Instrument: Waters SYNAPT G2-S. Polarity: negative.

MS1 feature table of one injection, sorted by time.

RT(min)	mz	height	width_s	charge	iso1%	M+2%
1.14	194.082	2.3e2	38	-	-	-
1.14	423.160	2.2e2	38	-	-	-
1.14	253.218	2.0e2	38	-	-	-
1.14	153.974	1.6e2	15	-	-	-
1.14	412.192	1.5e2	24	-	-	-
1.19	741.497	2.8e2	35	-	-	-
1.19	175.959	2.4e2	38	-	-	-
1.19	459.159	2.4e2	15	-	-	-
1.19	291.161	2.3e2	41	-	-	-
1.19	134.047	2.3e2	24	-	-	-
1.19	457.317	2.2e2	41	-	-	-
1.19	239.130	1.9e2	41	-	-	-
1.19	283.192	1.9e2	41	-	-	-
1.19	441.253	1.7e2	41	-	-	-
1.19	135.045	1.6e2	29	-	-	-
1.19	586.366	1.6e2	32	-	-	-
1.19	171.982	1.3e2	21	-	-	-
1.19	249.116	1.3e2	32	-	-	-
1.24	243.968	5.3e2	41	-	-	-
1.24	284.268	3.7e2	44	-	-	-
1.24	788.975	3.2e2	21	-	-	-
1.24	639.450	2.7e2	15	-	-	-
1.24	377.274	2.7e2	41	-	-	-
1.24	180.114	2.3e2	41	-	-	-
1.24	382.180	2.1e2	18	-	-	-
1.24	491.344	1.9e2	41	-	-	-
1.24	398.233	1.8e2	23	-	-	-
1.24	468.217	1.8e2	23	-	-	-
1.24	365.201	1.7e2	38	-	-	-
1.24	365.236	1.4e2	35	-	-	-
1.24	378.158	1.3e2	32	-	-	-
1.29	297.243	5.5e2	24	-	-	-
1.29	264.161	4.8e2	44	-	-	-
1.29	381.245	4.2e2	35	-	-	-
1.29	425.259	3.8e2	15	-	-	-
1.29	469.283	3.4e2	15	-	-	-
1.29	966.660	3.2e2	29	-	-	-
1.29	155.952	2.7e2	41	-	-	-
1.29	248.909	2.5e2	38	-	-	-
1.29	212.979	2.3e2	44	-	-	-
1.29	118.924	2.1e2	32	-	-	-
1.29	514.325	2.0e2	35	-	-	-
1.29	310.149	1.9e2	26	-	-	-
1.29	245.984	1.9e2	29	-	-	-
1.29	681.532	1.8e2	29	-	-	-
1.29	145.932	1.8e2	26	-	-	-
1.29	229.953	1.7e2	24	-	-	-
1.29	251.166	1.4e2	26	-	-	-
1.29	167.037	1.3e2	24	-	-	-
1.34	171.947	5.5e2	41	-	-	-
1.34	174.003	4.9e2	24	-	-	-
1.34	384.193	4.6e2	44	1	40	-
1.34	204.971	3.6e2	41	-	-	-
1.34	349.242	3.2e2	15	-	-	-
1.34	322.215	3.0e2	15	-	-	-
1.34	354.218	2.9e2	18	-	-	-
1.34	395.246	2.9e2	18	-	-	-
1.34	259.035	2.6e2	41	-	-	-
1.34	949.679	2.5e2	38	-	-	-
1.34	256.237	2.4e2	38	-	-	-
1.34	279.233	2.3e2	35	-	-	-
1.34	477.326	2.0e2	38	-	-	-
1.34	839.487	2.0e2	41	-	-	-
1.34	391.253	1.9e2	32	-	-	-
1.34	267.155	1.8e2	26	-	-	-
1.34	581.528	1.8e2	18	-	-	-
1.34	337.171	1.8e2	15	-	-	-
1.34	161.013	1.6e2	29	-	-	-
1.34	185.083	1.3e2	32	-	-	-
1.39	180.031	5.7e2	44	-	-	-
1.39	281.249	5.5e2	41	-	-	-
1.39	736.481	5.1e2	29	1	40	-
1.39	791.491	3.7e2	29	1	62	-
1.39	185.963	2.6e2	38	-	-	-
1.39	173.082	2.4e2	41	-	-	-
1.39	277.146	2.2e2	41	-	-	-
1.39	152.979	1.9e2	15	-	-	-
1.39	463.310	1.9e2	35	-	-	-
1.39	131.013	1.8e2	18	-	-	-
1.39	515.330	1.8e2	32	-	-	-
1.39	612.313	1.7e2	38	-	-	-
1.39	304.914	1.7e2	24	-	-	-
1.39	210.042	1.4e2	44	-	-	-
1.57	243.876	5.7e2	174	-	-	-
1.57	206.992	2.4e2	24	-	-	-
1.57	627.031	2.3e2	29	-	-	-
1.57	238.975	2.3e2	12	-	-	-
1.57	684.011	2.2e2	53	-	-	-
1.57	279.129	2.1e2	24	-	-	-
1.57	308.036	1.7e2	47	-	-	-
1.57	159.834	1.6e2	82	-	-	-
1.57	196.910	1.4e2	24	-	-	-
1.62	137.968	4.0e2	18	-	-	-
1.62	457.145	3.1e2	35	-	-	-
1.62	160.831	2.8e2	67	-	-	-
1.62	383.207	2.5e2	64	-	-	-
1.62	343.083	2.5e2	53	-	-	-
1.62	337.058	2.4e2	76	-	-	-
1.62	287.078	2.3e2	44	-	-	-
1.62	397.183	2.2e2	53	-	-	-
